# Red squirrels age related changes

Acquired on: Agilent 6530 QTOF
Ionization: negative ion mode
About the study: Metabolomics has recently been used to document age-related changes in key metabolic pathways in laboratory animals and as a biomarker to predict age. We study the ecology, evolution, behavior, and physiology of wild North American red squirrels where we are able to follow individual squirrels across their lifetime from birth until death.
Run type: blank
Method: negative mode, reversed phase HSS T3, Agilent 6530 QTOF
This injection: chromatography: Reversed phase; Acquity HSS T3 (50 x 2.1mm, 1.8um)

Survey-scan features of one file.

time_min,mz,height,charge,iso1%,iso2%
25.84,991.634,4.5e3,1,64,23
25.84,913.618,3.9e3,1,65,-
25.84,651.476,1.7e3,1,47,40
25.86,982.605,1.3e3,1,92,-
25.90,102.943,2.3e3,-,-,-
25.90,752.558,1.9e3,1,54,27
25.92,776.559,1.4e3,1,54,-
25.92,348.951,1.3e3,-,-,-
25.93,395.390,1.4e3,-,-,-
25.93,340.203,1.8e3,-,-,-
25.94,637.506,3.6e3,1,41,11
25.94,102.933,2.7e3,-,-,-
25.96,903.591,1.5e3,1,53,-
25.98,885.626,3.9e3,1,55,-
25.98,807.617,3.1e3,1,61,44
25.99,994.597,1.4e3,1,56,-
26.00,926.610,2.9e3,1,56,26
26.00,953.618,1.7e3,-,-,-
26.00,352.917,1.5e3,-,-,-
26.00,184.910,1.5e3,-,-,-
26.01,832.618,1.8e3,-,-,-
26.02,159.947,2.2e3,-,-,-
26.02,164.920,1.6e3,-,-,-
26.02,831.653,1.5e3,-,-,-
26.03,882.623,1.4e3,-,-,-
26.06,833.610,2.9e3,-,-,-
26.06,859.606,2.8e3,-,-,-
26.07,911.645,3.5e3,-,-,-
26.07,901.609,1.6e3,1,61,60
26.08,102.942,2.8e3,-,-,-
26.08,979.633,1.6e3,1,56,27
26.08,182.900,1.3e3,-,-,-
26.08,677.492,4.0e3,1,51,40
26.08,207.923,2.5e3,-,-,-
26.08,834.618,1.9e3,-,-,-
26.08,138.894,1.4e3,-,-,-
26.08,348.952,1.3e3,1,35,-
26.09,687.522,1.8e3,1,45,-
26.10,842.628,1.8e3,-,-,-
26.12,892.640,1.8e3,1,60,-
26.13,914.604,4.6e3,1,75,35
26.13,819.631,3.2e3,1,84,42
26.13,896.643,1.4e3,1,60,-
26.13,828.656,4.2e3,1,61,-
26.14,207.836,1.5e3,-,-,-
26.14,303.899,1.5e3,-,-,-
26.15,339.200,6.9e3,-,-,-
26.15,164.923,1.8e3,-,-,-
26.18,465.305,5.6e3,1,33,-
26.19,102.953,2.1e3,-,-,-
26.20,242.943,1.5e3,-,-,-
26.21,663.521,6.2e3,1,46,11
26.21,173.930,5.4e3,-,-,-
26.22,164.919,1.6e3,-,-,-
26.24,911.647,6.1e3,1,62,-
26.24,173.958,3.1e3,-,-,-
26.24,855.673,2.5e3,-,-,-
26.24,901.615,2.4e3,1,56,45
26.24,969.603,1.5e3,1,65,55
26.25,969.612,1.3e3,-,-,-
26.26,833.627,4.6e3,1,60,43
26.26,979.635,2.6e3,1,54,29
26.26,929.605,2.2e3,1,66,-
26.27,854.672,4.4e3,-,-,-
26.27,940.619,3.6e3,1,75,37
26.27,846.644,3.5e3,1,52,-
26.27,728.559,2.1e3,1,60,-
26.28,628.544,4.0e3,1,44,42
26.28,724.519,3.4e3,1,50,20
26.28,638.573,1.9e3,1,51,-
26.28,859.543,1.8e3,-,-,-
26.28,778.575,1.7e3,1,46,23
26.30,138.895,1.3e3,-,-,-
26.31,340.202,1.3e3,-,-,-
26.34,205.840,1.8e3,-,-,-
26.34,583.281,1.3e3,-,-,-
26.36,102.933,3.5e3,-,-,-
26.36,102.954,2.7e3,-,-,-
26.36,230.873,1.5e3,-,-,-
26.37,184.909,1.4e3,-,-,-
26.38,200.858,2.1e3,-,-,-
26.38,860.544,1.4e3,1,82,-
26.38,509.330,1.3e3,-,-,-
26.38,284.876,1.3e3,-,-,-
26.38,289.919,1.8e3,-,-,-
26.38,284.880,1.4e3,-,-,-
26.38,199.851,1.2e3,-,-,-
26.43,164.922,1.7e3,-,-,-
26.48,890.622,2.8e3,1,83,-
26.48,961.616,2.1e3,1,50,-
26.48,958.607,1.5e3,-,-,-
26.48,917.615,5.2e3,1,61,21
26.48,603.477,2.8e3,1,43,43
26.48,985.595,2.1e3,1,59,-
26.48,854.673,1.6e3,1,64,33
26.49,967.635,5.9e3,1,54,21
26.49,959.608,1.4e3,-,-,-
26.51,889.616,5.1e3,-,-,-
26.51,957.605,2.9e3,-,-,-
26.56,750.535,6.0e3,1,58,20
